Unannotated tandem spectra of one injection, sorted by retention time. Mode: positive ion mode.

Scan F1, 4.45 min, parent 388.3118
117.0895, Intensität 48;
130.0786, Intensität 41;
181.1246, Intensität 48;
201.1302, Intensität 50;
205.1596, Intensität 48;
221.1386, Intensität 41;
311.2179, Intensität 52;
312.2376, Intensität 43;
371.2560, Intensität 52;
386.2886, Intensität 100

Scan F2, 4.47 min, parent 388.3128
109.1028, Intensität 29;
153.1287, Intensität 31;
162.0190, Intensität 34;
191.0363, Intensität 21;
209.1896, Intensität 57;
307.1674, Intensität 24;
327.2708, Intensität 24;
368.2321, Intensität 23;
379.1738, Intensität 23;
386.2899, Intensität 100

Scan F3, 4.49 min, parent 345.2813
163.0750, Intensität 21;
193.0916, Intensität 4;
195.0859, Intensität 5;
226.2162, Intensität 100;
227.2179, Intensität 20;
311.2822, Intensität 4;
327.1951, Intensität 4;
330.9604, Intensität 5;
342.2640, Intensität 5;
343.2657, Intensität 10

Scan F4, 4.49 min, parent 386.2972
97.1004, Intensität 43;
103.0525, Intensität 45;
109.1017, Intensität 43;
152.0137, Intensität 43;
219.1754, Intensität 86;
260.1966, Intensität 53;
315.1526, Intensität 49;
333.2030, Intensität 45;
351.2081, Intensität 65;
384.2752, Intensität 100

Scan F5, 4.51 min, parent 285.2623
107.0833, Intensität 12;
121.1010, Intensität 17;
136.1151, Intensität 13;
153.1262, Intensität 11;
159.1428, Intensität 12;
200.1669, Intensität 12;
204.1859, Intensität 12;
240.2299, Intensität 100;
241.2352, Intensität 26;
283.2636, Intensität 11

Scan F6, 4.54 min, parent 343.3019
163.0748, Intensität 2;
181.1586, Intensität 2;
199.1681, Intensität 1;
240.2323, Intensität 100;
241.2339, Intensität 15;
242.2389, Intensität 2;
283.1891, Intensität 6

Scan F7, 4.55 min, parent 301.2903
109.1007, Intensität 4;
126.0960, Intensität 2;
195.1164, Intensität 2;
238.1061, Intensität 2;
240.2312, Intensität 100;
241.2333, Intensität 23;
242.2342, Intensität 2;
258.2545, Intensität 3;
279.0931, Intensität 2;
285.2748, Intensität 2

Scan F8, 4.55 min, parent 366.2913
115.0736, Intensität 31;
157.1194, Intensität 67;
158.1254, Intensität 47;
207.1413, Intensität 21;
262.2131, Intensität 51;
288.7576, Intensität 20;
307.2686, Intensität 33;
308.2733, Intensität 21;
349.2591, Intensität 100;
350.2627, Intensität 21

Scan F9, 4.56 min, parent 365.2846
115.0757, Intensität 20;
126.0530, Intensität 52;
157.1226, Intensität 86;
240.2292, Intensität 60;
262.2130, Intensität 100;
307.2717, Intensität 71;
308.2771, Intensität 20;
349.2565, Intensität 52;
350.2609, Intensität 34;
362.7691, Intensität 18

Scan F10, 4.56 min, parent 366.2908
126.0514, Intensität 16;
157.1220, Intensität 56;
215.1637, Intensität 16;
240.2310, Intensität 39;
241.2372, Intensität 16;
262.2131, Intensität 100;
307.2705, Intensität 87;
308.2757, Intensität 22;
321.2839, Intensität 15;
349.2578, Intensität 44

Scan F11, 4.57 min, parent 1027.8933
240.2318, Intensität 100;
241.2348, Intensität 17;
242.2351, Intensität 3;
307.2675, Intensität 3;
343.2950, Intensität 12;
344.2990, Intensität 3;
365.2718, Intensität 2;
685.5833, Intensität 36;
686.5851, Intensität 21;
687.5902, Intensität 4

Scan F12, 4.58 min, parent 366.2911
99.0807, Intensität 12;
117.0906, Intensität 18;
126.0531, Intensität 24;
127.0533, Intensität 12;
157.1211, Intensität 68;
215.1610, Intensität 17;
262.2137, Intensität 100;
307.2708, Intensität 71;
349.2571, Intensität 48;
350.2561, Intensität 11

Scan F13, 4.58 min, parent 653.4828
124.0792, Intensität 9;
240.2338, Intensität 16;
257.1588, Intensität 8;
307.2738, Intensität 9;
365.2772, Intensität 100;
366.2780, Intensität 42;
391.9742, Intensität 7;
399.2422, Intensität 9;
651.3517, Intensität 7;
651.6382, Intensität 11

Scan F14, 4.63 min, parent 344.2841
95.0844, Intensität 5;
163.0713, Intensität 7;
200.1740, Intensität 4;
240.2318, Intensität 100;
241.2351, Intensität 22;
242.2392, Intensität 5;
283.1896, Intensität 20;
284.1906, Intensität 7;
307.1882, Intensität 4;
342.2626, Intensität 47

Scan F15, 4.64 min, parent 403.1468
163.0744, Intensität 59;
183.0251, Intensität 71;
211.0205, Intensität 71;
231.0662, Intensität 54;
301.0705, Intensität 81;
330.0701, Intensität 50;
357.0638, Intensität 56;
373.0893, Intensität 100;
388.1095, Intensität 51;
401.2299, Intensität 81

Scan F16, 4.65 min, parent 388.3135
95.0844, Intensität 7;
109.1007, Intensität 9;
177.1228, Intensität 9;
183.1771, Intensität 9;
204.1216, Intensität 10;
207.1011, Intensität 12;
209.1900, Intensität 7;
311.2213, Intensität 8;
327.2175, Intensität 7;
386.2894, Intensität 100

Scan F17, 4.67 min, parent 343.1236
133.0617, Intensität 5;
150.0324, Intensität 4;
153.0166, Intensität 7;
163.0750, Intensität 13;
164.0808, Intensität 5;
240.2314, Intensität 100;
241.2353, Intensität 15;
282.0884, Intensität 5;
283.1889, Intensität 6;
285.0737, Intensität 6

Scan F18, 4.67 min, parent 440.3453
94.0645, Intensität 96;
125.0602, Intensität 100;
210.9986, Intensität 96;
211.1459, Intensität 92;
214.1320, Intensität 96;
227.0583, Intensität 88;
256.1145, Intensität 84;
271.1265, Intensität 88;
394.9244, Intensität 88;
406.0887, Intensität 96

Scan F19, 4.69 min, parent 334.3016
102.0534, Intensität 10;
149.0581, Intensität 32;
225.1092, Intensität 10;
240.1230, Intensität 10;
251.2348, Intensität 17;
298.2747, Intensität 32;
316.2055, Intensität 11;
316.2832, Intensität 100;
317.1678, Intensität 10;
317.2880, Intensität 41

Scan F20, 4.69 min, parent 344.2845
144.1032, Intensität 7;
163.0737, Intensität 11;
240.2314, Intensität 100;
241.2307, Intensität 14;
268.0636, Intensität 4;
283.1877, Intensität 9;
285.2052, Intensität 26;
286.2126, Intensität 7;
302.9519, Intensität 4;
342.2621, Intensität 32

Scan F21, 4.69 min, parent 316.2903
107.0867, Intensität 5;
149.0597, Intensität 9;
248.2384, Intensität 6;
250.2538, Intensität 13;
262.2573, Intensität 5;
278.2482, Intensität 5;
280.2628, Intensität 100;
281.2650, Intensität 32;
298.2728, Intensität 8;
299.2792, Intensität 4

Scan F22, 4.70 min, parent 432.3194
159.1179, Intensität 11;
201.1620, Intensität 14;
227.1282, Intensität 16;
245.1409, Intensität 12;
250.1477, Intensität 11;
321.2628, Intensität 10;
339.2636, Intensität 16;
413.2564, Intensität 13;
414.2995, Intensität 100;
415.3033, Intensität 34

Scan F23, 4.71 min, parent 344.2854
105.0338, Intensität 13;
163.0732, Intensität 13;
164.0763, Intensität 6;
240.2313, Intensität 100;
241.2330, Intensität 42;
284.1962, Intensität 7;
285.2060, Intensität 78;
286.2104, Intensität 8;
311.2222, Intensität 6;
342.2629, Intensität 22

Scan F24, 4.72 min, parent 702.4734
146.0940, Intensität 13;
177.1120, Intensität 20;
190.1190, Intensität 13;
250.2507, Intensität 13;
260.2320, Intensität 9;
280.2629, Intensität 37;
281.2682, Intensität 13;
298.2729, Intensität 34;
316.2843, Intensität 100;
317.2871, Intensität 25

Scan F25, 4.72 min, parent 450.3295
147.1143, Intensität 6;
158.0824, Intensität 7;
227.1311, Intensität 7;
257.1783, Intensität 5;
339.2662, Intensität 22;
414.2993, Intensität 100;
415.3018, Intensität 44;
416.3089, Intensität 13;
432.3096, Intensität 20;
433.3156, Intensität 6

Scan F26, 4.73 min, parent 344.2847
105.0318, Intensität 25;
109.0986, Intensität 19;
155.1800, Intensität 12;
163.0746, Intensität 49;
240.2312, Intensität 100;
241.2361, Intensität 28;
263.2007, Intensität 17;
285.2038, Intensität 64;
286.2046, Intensität 16;
342.2632, Intensität 16

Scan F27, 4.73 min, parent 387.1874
105.0681, Intensität 100;
107.0856, Intensität 46;
145.0474, Intensität 81;
147.1171, Intensität 42;
149.0234, Intensität 42;
204.1215, Intensität 46;
212.0423, Intensität 42;
215.1368, Intensität 38;
312.2969, Intensität 42;
385.2373, Intensität 42

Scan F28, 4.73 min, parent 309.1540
137.0580, Intensität 63;
147.0432, Intensität 54;
161.0623, Intensität 71;
162.0673, Intensität 70;
178.0747, Intensität 63;
235.0739, Intensität 100;
277.1225, Intensität 54;
281.1163, Intensität 51;
281.1576, Intensität 46;
291.1967, Intensität 54

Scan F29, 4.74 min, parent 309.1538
137.0589, Intensität 78;
147.0471, Intensität 54;
161.0594, Intensität 100;
162.0668, Intensität 79;
185.0966, Intensität 77;
235.0735, Intensität 68;
255.0996, Intensität 80;
267.1056, Intensität 67;
277.1225, Intensität 74;
289.1750, Intensität 53

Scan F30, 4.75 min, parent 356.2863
105.0339, Intensität 12;
144.1018, Intensität 12;
211.1343, Intensität 14;
223.1418, Intensität 14;
254.2026, Intensität 15;
254.2436, Intensität 51;
255.2484, Intensität 15;
297.2055, Intensität 100;
298.2091, Intensität 16;
354.2616, Intensität 16

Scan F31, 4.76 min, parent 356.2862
177.1254, Intensität 17;
195.0971, Intensität 17;
195.9645, Intensität 17;
213.1892, Intensität 19;
253.0880, Intensität 17;
254.2470, Intensität 63;
255.2497, Intensität 35;
274.1004, Intensität 16;
297.2086, Intensität 100;
340.2845, Intensität 16

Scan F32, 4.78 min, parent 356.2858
163.0756, Intensität 9;
177.1644, Intensität 10;
195.1739, Intensität 12;
213.1839, Intensität 22;
214.1871, Intensität 6;
254.2460, Intensität 18;
271.8700, Intensität 5;
296.1355, Intensität 5;
297.2057, Intensität 100;
298.2070, Intensität 24

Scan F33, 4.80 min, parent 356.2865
129.0792, Intensität 2;
144.1009, Intensität 2;
177.1616, Intensität 2;
195.1740, Intensität 17;
196.1749, Intensität 4;
213.1842, Intensität 15;
297.2059, Intensität 100;
298.2082, Intensität 18;
299.2101, Intensität 4

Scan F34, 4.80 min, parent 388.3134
125.0957, Intensität 67;
144.1015, Intensität 58;
145.0519, Intensität 100;
230.2570, Intensität 72;
275.1713, Intensität 67;
329.2321, Intensität 100;
357.3454, Intensität 58;
369.2091, Intensität 56;
386.2814, Intensität 69;
386.3643, Intensität 61

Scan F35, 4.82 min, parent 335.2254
156.1152, Intensität 59;
177.0884, Intensität 48;
183.1359, Intensität 52;
191.1023, Intensität 50;
242.0988, Intensität 50;
253.0153, Intensität 61;
317.2458, Intensität 52;
317.2706, Intensität 59;
333.1620, Intensität 83;
333.1984, Intensität 100

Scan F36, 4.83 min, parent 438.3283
145.1009, Intensität 63;
155.0389, Intensität 63;
164.0814, Intensität 61;
248.9554, Intensität 55;
250.0702, Intensität 55;
263.1041, Intensität 55;
329.1979, Intensität 55;
335.2860, Intensität 61;
413.2167, Intensität 61;
435.2799, Intensität 100

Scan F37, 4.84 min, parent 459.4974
93.0663, Intensität 9;
109.1007, Intensität 8;
175.0254, Intensität 9;
189.0960, Intensität 9;
217.0423, Intensität 9;
230.2462, Intensität 100;
231.2477, Intensität 42;
322.1477, Intensität 8;
423.2411, Intensität 12;
440.6734, Intensität 8

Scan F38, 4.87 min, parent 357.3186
105.0338, Intensität 8;
157.0654, Intensität 5;
214.1813, Intensität 6;
226.8484, Intensität 6;
254.2481, Intensität 100;
255.2482, Intensität 20;
297.2059, Intensität 21;
305.1796, Intensität 7;
334.2781, Intensität 6;
355.2012, Intensität 9

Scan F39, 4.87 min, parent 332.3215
105.0331, Intensität 31;
149.0601, Intensität 100;
215.0989, Intensität 22;
243.2168, Intensität 22;
245.0714, Intensität 24;
253.0627, Intensität 29;
270.2741, Intensität 35;
277.2132, Intensität 25;
279.2283, Intensität 30;
330.2361, Intensität 91

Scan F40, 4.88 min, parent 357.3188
163.0801, Intensität 21;
195.1737, Intensität 23;
196.1705, Intensität 14;
213.1856, Intensität 15;
254.2482, Intensität 45;
297.2058, Intensität 100;
298.2071, Intensität 26;
305.2089, Intensität 10;
305.8031, Intensität 9;
339.2548, Intensität 9

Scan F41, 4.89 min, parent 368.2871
97.1044, Intensität 68;
112.8981, Intensität 61;
189.1695, Intensität 68;
207.1736, Intensität 58;
237.1561, Intensität 58;
309.2045, Intensität 71;
322.2762, Intensität 66;
328.8552, Intensität 63;
366.1422, Intensität 76;
366.2617, Intensität 100

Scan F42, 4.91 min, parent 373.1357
141.0864, Intensität 43;
183.0278, Intensität 100;
186.0108, Intensität 60;
229.0438, Intensität 52;
271.0707, Intensität 48;
300.0583, Intensität 55;
328.0541, Intensität 64;
343.0776, Intensität 55;
358.1057, Intensität 64;
371.2330, Intensität 60

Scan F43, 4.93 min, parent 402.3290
144.1029, Intensität 42;
156.0728, Intensität 32;
163.0744, Intensität 30;
206.2003, Intensität 26;
265.1104, Intensität 26;
313.1758, Intensität 28;
335.9232, Intensität 32;
342.1611, Intensität 30;
349.9462, Intensität 26;
400.3007, Intensität 100

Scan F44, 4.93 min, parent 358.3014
163.0748, Intensität 14;
195.1753, Intensität 11;
213.1843, Intensität 6;
214.1871, Intensität 7;
219.1725, Intensität 11;
297.2025, Intensität 43;
298.2081, Intensität 17;
299.2205, Intensität 6;
320.1595, Intensität 5;
356.2783, Intensität 100

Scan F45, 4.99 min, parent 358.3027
105.0326, Intensität 28;
163.0740, Intensität 50;
188.9127, Intensität 14;
195.1738, Intensität 20;
229.0669, Intensität 14;
268.2651, Intensität 15;
297.2076, Intensität 14;
299.2203, Intensität 100;
300.2256, Intensität 22;
356.2845, Intensität 19

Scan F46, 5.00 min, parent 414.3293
107.0854, Intensität 90;
112.0737, Intensität 51;
119.0857, Intensität 49;
145.0496, Intensität 47;
228.0779, Intensität 47;
291.6943, Intensität 51;
337.1999, Intensität 51;
359.2119, Intensität 49;
399.2505, Intensität 53;
412.3013, Intensität 100

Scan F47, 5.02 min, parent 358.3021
129.0798, Intensität 13;
144.1021, Intensität 11;
163.0759, Intensität 26;
197.1899, Intensität 23;
226.2171, Intensität 7;
250.0796, Intensität 7;
297.2090, Intensität 9;
299.2213, Intensität 100;
300.2248, Intensität 26;
356.2788, Intensität 12

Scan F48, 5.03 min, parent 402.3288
91.0558, Intensität 43;
129.0903, Intensität 52;
145.0551, Intensität 100;
164.1094, Intensität 48;
269.9067, Intensität 46;
295.2192, Intensität 41;
325.2422, Intensität 50;
335.1403, Intensität 41;
335.9269, Intensität 48;
373.1854, Intensität 54

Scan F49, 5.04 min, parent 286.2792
135.1127, Intensität 4;
163.1506, Intensität 4;
238.2502, Intensität 8;
239.2522, Intensität 4;
250.2522, Intensität 11;
251.2316, Intensität 5;
268.1285, Intensität 4;
268.2634, Intensität 100;
269.2650, Intensität 30;
270.2651, Intensität 6

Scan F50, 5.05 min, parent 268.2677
111.1139, Intensität 38;
113.0947, Intensität 35;
113.1243, Intensität 35;
133.9734, Intensität 32;
135.1207, Intensität 33;
165.0837, Intensität 33;
210.9234, Intensität 31;
238.2564, Intensität 100;
239.2580, Intensität 51;
251.2052, Intensität 32

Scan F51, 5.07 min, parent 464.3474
107.0874, Intensität 63;
111.0803, Intensität 63;
131.0782, Intensität 63;
133.0843, Intensität 71;
153.1114, Intensität 63;
165.0888, Intensität 91;
191.1076, Intensität 71;
199.1090, Intensität 66;
292.1629, Intensität 100;
370.6814, Intensität 74

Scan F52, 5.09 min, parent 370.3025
144.1022, Intensität 5;
191.1814, Intensität 5;
209.1900, Intensität 14;
210.1927, Intensität 3;
227.1991, Intensität 13;
254.2473, Intensität 6;
311.2213, Intensität 100;
312.2254, Intensität 17

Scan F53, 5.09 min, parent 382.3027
144.1053, Intensität 16;
183.1019, Intensität 10;
193.1994, Intensität 11;
221.1870, Intensität 12;
320.1239, Intensität 11;
323.2203, Intensität 100;
324.2287, Intensität 28;
325.2229, Intensität 14;
328.2245, Intensität 11;
345.2445, Intensität 9

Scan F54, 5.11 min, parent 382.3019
91.0520, Intensität 8;
129.0806, Intensität 7;
193.1994, Intensität 7;
203.1767, Intensität 12;
213.0539, Intensität 8;
221.1906, Intensität 11;
230.0971, Intensität 8;
276.1483, Intensität 9;
323.2206, Intensität 100;
324.2228, Intensität 18

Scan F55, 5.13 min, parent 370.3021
183.1003, Intensität 21;
209.1884, Intensität 35;
227.1976, Intensität 16;
255.1492, Intensität 18;
268.2617, Intensität 16;
280.9863, Intensität 16;
311.2207, Intensität 100;
312.2244, Intensität 26;
329.1329, Intensität 18;
368.2759, Intensität 31

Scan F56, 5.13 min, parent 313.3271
105.0359, Intensität 11;
106.0879, Intensität 12;
127.0758, Intensität 12;
149.0594, Intensität 20;
170.0377, Intensität 12;
195.1082, Intensität 12;
242.8572, Intensität 11;
245.0433, Intensität 12;
268.2645, Intensität 100;
269.2676, Intensität 24

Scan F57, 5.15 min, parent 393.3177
123.0384, Intensität 37;
268.2563, Intensität 72;
281.2448, Intensität 38;
290.2464, Intensität 37;
291.2499, Intensität 68;
322.9152, Intensität 38;
325.2130, Intensität 40;
335.2985, Intensität 100;
348.9055, Intensität 40;
355.2859, Intensität 41

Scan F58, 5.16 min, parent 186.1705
114.0905, Intensität 69;
128.1050, Intensität 100;
129.1143, Intensität 48;
130.0128, Intensität 67;
140.1033, Intensität 48;
142.1216, Intensität 57;
163.9417, Intensität 71;
170.0842, Intensität 57;
170.1050, Intensität 52;
181.9495, Intensität 50

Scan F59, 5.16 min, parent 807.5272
268.2624, Intensität 18;
290.2413, Intensität 7;
335.3056, Intensität 14;
371.3258, Intensität 7;
390.3031, Intensität 9;
393.3070, Intensität 100;
394.3095, Intensität 25;
395.3131, Intensität 6;
415.2115, Intensität 6;
437.1919, Intensität 22

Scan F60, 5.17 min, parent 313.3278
105.0337, Intensität 23;
138.0915, Intensität 19;
149.0579, Intensität 19;
227.0910, Intensität 14;
268.2634, Intensität 100;
269.2657, Intensität 19;
273.0610, Intensität 13;
278.2102, Intensität 13;
279.2289, Intensität 13;
295.1848, Intensität 12

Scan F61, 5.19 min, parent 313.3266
111.1180, Intensität 31;
149.0580, Intensität 85;
179.1077, Intensität 35;
210.0811, Intensität 35;
255.1988, Intensität 35;
268.2592, Intensität 100;
277.2164, Intensität 32;
279.2302, Intensität 32;
295.2271, Intensität 39;
311.2963, Intensität 37

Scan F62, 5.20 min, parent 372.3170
209.1894, Intensität 7;
210.1927, Intensität 2;
227.1998, Intensität 6;
268.2625, Intensität 100;
269.2662, Intensität 25;
311.2216, Intensität 33;
312.2265, Intensität 7;
313.2331, Intensität 4;
370.2955, Intensität 60;
372.3115, Intensität 50

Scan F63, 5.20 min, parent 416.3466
119.0853, Intensität 100;
135.0761, Intensität 51;
157.0630, Intensität 34;
174.1061, Intensität 31;
177.0460, Intensität 30;
249.0871, Intensität 30;
328.2570, Intensität 39;
338.2850, Intensität 39;
339.2590, Intensität 34;
414.3181, Intensität 75

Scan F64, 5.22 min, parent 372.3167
144.1006, Intensität 4;
241.1561, Intensität 3;
268.1523, Intensität 3;
268.2626, Intensität 100;
269.2668, Intensität 13;
311.2199, Intensität 10;
312.2241, Intensität 5;
313.2404, Intensität 11;
334.6855, Intensität 3;
370.2954, Intensität 39

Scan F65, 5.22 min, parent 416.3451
95.0872, Intensität 12;
105.0644, Intensität 13;
107.0833, Intensität 21;
119.0843, Intensität 45;
146.9965, Intensität 12;
171.9981, Intensität 12;
237.2250, Intensität 12;
352.9131, Intensität 12;
401.2153, Intensität 17;
414.3173, Intensität 100

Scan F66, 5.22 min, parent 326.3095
209.1888, Intensität 10;
268.2604, Intensität 13;
285.2768, Intensität 42;
286.2813, Intensität 23;
291.2666, Intensität 11;
303.2853, Intensität 12;
306.2761, Intensität 11;
308.2925, Intensität 100;
309.2943, Intensität 20;
326.3058, Intensität 39

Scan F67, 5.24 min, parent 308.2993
107.0689, Intensität 70;
131.9766, Intensität 67;
170.0558, Intensität 85;
178.9052, Intensität 67;
276.2664, Intensität 85;
278.2825, Intensität 97;
287.1080, Intensität 70;
290.2833, Intensität 82;
291.2188, Intensität 76;
293.2095, Intensität 100

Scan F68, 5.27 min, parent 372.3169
211.2092, Intensität 11;
213.1113, Intensität 13;
229.2220, Intensität 13;
268.2615, Intensität 53;
269.2646, Intensität 15;
270.2742, Intensität 9;
311.2239, Intensität 20;
313.2372, Intensität 49;
355.0760, Intensität 11;
370.2966, Intensität 100

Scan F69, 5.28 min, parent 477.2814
121.1000, Intensität 14;
133.1028, Intensität 7;
139.0475, Intensität 8;
147.1192, Intensität 9;
163.1098, Intensität 8;
175.1129, Intensität 18;
283.1666, Intensität 22;
339.2316, Intensität 100;
340.2322, Intensität 27;
475.2624, Intensität 7

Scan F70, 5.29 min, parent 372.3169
97.1043, Intensität 10;
197.0987, Intensität 9;
252.1335, Intensität 9;
268.2631, Intensität 77;
269.2651, Intensität 13;
313.2360, Intensität 100;
314.2385, Intensität 16;
330.1894, Intensität 9;
352.1289, Intensität 11;
370.2941, Intensität 33

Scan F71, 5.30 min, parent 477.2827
121.1031, Intensität 12;
133.0986, Intensität 26;
139.0495, Intensität 17;
147.1155, Intensität 20;
164.1500, Intensität 11;
265.9915, Intensität 10;
283.1687, Intensität 29;
339.2307, Intensität 100;
340.2396, Intensität 25;
423.0282, Intensität 11

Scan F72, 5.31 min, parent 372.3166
91.0538, Intensität 11;
153.0868, Intensität 11;
196.0841, Intensität 11;
211.2030, Intensität 16;
227.1270, Intensität 10;
234.0007, Intensität 10;
268.2614, Intensität 79;
313.2360, Intensität 100;
314.2428, Intensität 16;
337.2362, Intensität 10

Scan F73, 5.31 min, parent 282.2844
97.1063, Intensität 28;
125.0378, Intensität 30;
183.1180, Intensität 26;
195.0970, Intensität 26;
225.0643, Intensität 26;
238.2551, Intensität 34;
252.2680, Intensität 100;
264.2675, Intensität 71;
265.2584, Intensität 30;
280.2202, Intensität 30

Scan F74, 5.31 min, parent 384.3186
115.1143, Intensität 100;
123.0847, Intensität 52;
191.1631, Intensität 48;
221.1828, Intensität 50;
272.1584, Intensität 63;
293.2309, Intensität 63;
325.2337, Intensität 89;
360.2449, Intensität 93;
366.3154, Intensität 52;
382.2888, Intensität 48

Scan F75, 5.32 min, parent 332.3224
105.0334, Intensität 30;
149.0611, Intensität 100;
164.9151, Intensität 28;
231.2172, Intensität 28;
278.2818, Intensität 32;
286.3067, Intensität 28;
289.0381, Intensität 27;
296.2946, Intensität 65;
307.2370, Intensität 34;
314.3017, Intensität 82

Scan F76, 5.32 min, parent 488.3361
177.1227, Intensität 40;
211.1688, Intensität 42;
243.0926, Intensität 38;
290.8085, Intensität 42;
331.1376, Intensität 49;
331.2208, Intensität 43;
391.8404, Intensität 40;
445.2789, Intensität 100;
448.8914, Intensität 42;
486.8214, Intensität 38

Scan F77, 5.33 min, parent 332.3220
105.0323, Intensität 8;
123.1156, Intensität 2;
149.0599, Intensität 100;
150.0631, Intensität 11;
151.0644, Intensität 2;
279.2285, Intensität 3;
296.2931, Intensität 4;
314.3051, Intensität 5;
315.1209, Intensität 2;
315.3112, Intensität 3

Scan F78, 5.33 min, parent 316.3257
105.0334, Intensität 22;
105.0521, Intensität 4;
106.0359, Intensität 6;
125.0956, Intensität 5;
125.1290, Intensität 4;
149.0589, Intensität 100;
150.0628, Intensität 10;
165.1246, Intensität 4;
273.0710, Intensität 4;
296.2278, Intensität 4

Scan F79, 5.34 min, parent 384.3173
95.0833, Intensität 34;
111.9642, Intensität 38;
156.1151, Intensität 34;
223.2029, Intensität 51;
282.2824, Intensität 48;
303.1525, Intensität 35;
323.2207, Intensität 35;
325.2353, Intensität 100;
360.2407, Intensität 39;
382.2968, Intensität 46

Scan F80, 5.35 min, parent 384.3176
107.0849, Intensität 18;
170.0610, Intensität 12;
193.1213, Intensität 13;
201.1452, Intensität 25;
282.2759, Intensität 26;
283.2783, Intensität 12;
323.2137, Intensität 12;
325.2375, Intensität 100;
326.2414, Intensität 23;
382.2913, Intensität 20

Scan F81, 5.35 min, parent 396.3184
105.0314, Intensität 20;
115.0396, Intensität 21;
201.1160, Intensität 17;
235.2036, Intensität 23;
237.1622, Intensität 18;
294.2756, Intensität 49;
336.2220, Intensität 17;
337.2356, Intensität 100;
338.2407, Intensität 37;
339.2510, Intensität 24

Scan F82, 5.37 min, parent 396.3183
95.0872, Intensität 14;
105.0317, Intensität 13;
130.0581, Intensität 11;
149.0573, Intensität 16;
159.1176, Intensität 11;
215.1804, Intensität 11;
263.1586, Intensität 11;
285.0644, Intensität 13;
337.2346, Intensität 100;
338.2388, Intensität 29

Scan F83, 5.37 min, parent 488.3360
105.0325, Intensität 23;
149.0592, Intensität 8;
150.0656, Intensität 3;
160.9892, Intensität 5;
179.0007, Intensität 6;
197.0101, Intensität 7;
198.0168, Intensität 2;
215.0209, Intensität 7;
334.0957, Intensität 100;
335.0965, Intensität 6

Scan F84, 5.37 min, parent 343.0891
105.0327, Intensität 100;
149.0600, Intensität 47;
150.0598, Intensität 12;
150.9823, Intensität 19;
163.0737, Intensität 25;
214.9845, Intensität 19;
220.9847, Intensität 13;
240.2340, Intensität 15;
267.0121, Intensität 16;
340.1138, Intensität 12

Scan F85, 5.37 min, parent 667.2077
149.0594, Intensität 11;
208.9586, Intensität 7;
211.1312, Intensität 11;
335.2019, Intensität 7;
337.1027, Intensität 9;
353.0778, Intensität 100;
354.0789, Intensität 57;
355.0787, Intensität 9;
549.4113, Intensität 7;
665.4376, Intensität 8

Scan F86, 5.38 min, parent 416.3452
105.0323, Intensität 29;
106.0366, Intensität 18;
115.0545, Intensität 18;
119.0843, Intensität 100;
120.0881, Intensität 30;
149.0631, Intensität 43;
227.1220, Intensität 18;
260.1267, Intensität 18;
265.1976, Intensität 18;
283.0428, Intensität 19

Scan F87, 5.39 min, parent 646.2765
105.0338, Intensität 12;
149.0591, Intensität 44;
150.0625, Intensität 3;
307.1951, Intensität 2;
315.1204, Intensität 15;
316.1288, Intensität 5;
332.1463, Intensität 5;
332.3134, Intensität 7;
333.3140, Intensität 3;
337.1043, Intensität 100

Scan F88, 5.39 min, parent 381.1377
105.0312, Intensität 58;
107.0853, Intensität 51;
194.1290, Intensität 53;
195.1331, Intensität 51;
203.1738, Intensität 81;
235.0930, Intensität 58;
241.2205, Intensität 86;
295.1542, Intensität 58;
325.2374, Intensität 100;
343.2462, Intensität 67

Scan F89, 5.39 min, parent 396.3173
99.0793, Intensität 43;
109.1027, Intensität 44;
157.0504, Intensität 41;
256.1142, Intensität 41;
335.2206, Intensität 100;
337.1086, Intensität 64;
337.2324, Intensität 70;
338.2409, Intensität 72;
379.2356, Intensität 39;
394.3041, Intensität 54

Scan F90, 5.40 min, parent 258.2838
113.0650, Intensität 78;
117.0872, Intensität 85;
131.1055, Intensität 81;
135.1175, Intensität 100;
145.1175, Intensität 85;
178.1507, Intensität 89;
201.1858, Intensität 85;
225.1478, Intensität 81;
240.2701, Intensität 81;
241.2795, Intensität 81

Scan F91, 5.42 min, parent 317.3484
105.0333, Intensität 34;
106.9935, Intensität 7;
118.9165, Intensität 8;
139.1190, Intensität 9;
141.1643, Intensität 11;
149.0591, Intensität 100;
150.0617, Intensität 23;
245.2284, Intensität 8;
298.3051, Intensität 10;
315.1313, Intensität 8

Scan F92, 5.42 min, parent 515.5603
143.0159, Intensität 3;
161.0571, Intensität 3;
240.2657, Intensität 7;
256.1714, Intensität 3;
258.2785, Intensität 100;
259.2789, Intensität 11;
261.0728, Intensität 3;
461.3438, Intensität 4;
465.3023, Intensität 3;
479.3381, Intensität 3

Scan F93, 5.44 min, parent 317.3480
95.0846, Intensität 10;
97.1023, Intensität 13;
105.0332, Intensität 10;
123.1177, Intensität 12;
149.0585, Intensität 100;
150.0624, Intensität 22;
165.1227, Intensität 9;
179.1441, Intensität 9;
245.2275, Intensität 16;
281.2475, Intensität 10

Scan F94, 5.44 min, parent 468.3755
95.0881, Intensität 13;
141.0175, Intensität 43;
159.0286, Intensität 35;
245.1488, Intensität 19;
257.2256, Intensität 100;
258.2327, Intensität 21;
269.1198, Intensität 15;
293.0265, Intensität 14;
359.0796, Intensität 15;
448.0869, Intensität 14

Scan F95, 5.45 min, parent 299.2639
117.9342, Intensität 6;
239.2424, Intensität 9;
240.2672, Intensität 8;
254.2840, Intensität 12;
257.2449, Intensität 21;
258.2487, Intensität 11;
263.2400, Intensität 8;
266.2864, Intensität 23;
275.2497, Intensität 13;
284.2947, Intensität 100

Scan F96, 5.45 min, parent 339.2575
105.0296, Intensität 8;
147.0815, Intensität 9;
177.0141, Intensität 8;
199.9447, Intensität 9;
212.0879, Intensität 13;
278.1935, Intensität 8;
280.2466, Intensität 8;
300.9478, Intensität 8;
337.1040, Intensität 100;
337.2396, Intensität 18

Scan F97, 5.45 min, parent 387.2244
173.0934, Intensität 15;
191.1063, Intensität 72;
223.2056, Intensität 16;
237.1487, Intensität 27;
241.2195, Intensität 12;
325.2358, Intensität 35;
326.2377, Intensität 29;
327.2492, Intensität 11;
384.3105, Intensität 82;
385.3122, Intensität 100

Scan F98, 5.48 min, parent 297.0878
209.0113, Intensität 19;
225.0410, Intensität 17;
227.0232, Intensität 16;
239.2408, Intensität 17;
257.2457, Intensität 81;
258.2506, Intensität 21;
275.2591, Intensität 32;
277.2133, Intensität 16;
281.0509, Intensität 100;
282.0558, Intensität 47

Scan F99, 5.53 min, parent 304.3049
91.0557, Intensität 43;
113.0608, Intensität 38;
120.9566, Intensität 52;
133.1004, Intensität 36;
167.0410, Intensität 36;
212.2371, Intensität 100;
213.2425, Intensität 34;
238.0509, Intensität 34;
277.1270, Intensität 41;
302.3029, Intensität 44

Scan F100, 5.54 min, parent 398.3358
110.0705, Intensität 41;
133.0637, Intensität 46;
183.1019, Intensität 45;
209.1571, Intensität 54;
209.9399, Intensität 46;
228.9344, Intensität 66;
245.9915, Intensität 54;
339.2480, Intensität 100;
353.1707, Intensität 43;
368.9343, Intensität 50

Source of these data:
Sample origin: Homo sapiens
Instrument: maXis
Study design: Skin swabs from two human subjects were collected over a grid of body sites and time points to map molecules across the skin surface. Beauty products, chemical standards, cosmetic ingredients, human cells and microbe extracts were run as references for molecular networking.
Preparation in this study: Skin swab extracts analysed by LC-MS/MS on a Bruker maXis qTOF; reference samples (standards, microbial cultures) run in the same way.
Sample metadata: material: skin swab
Data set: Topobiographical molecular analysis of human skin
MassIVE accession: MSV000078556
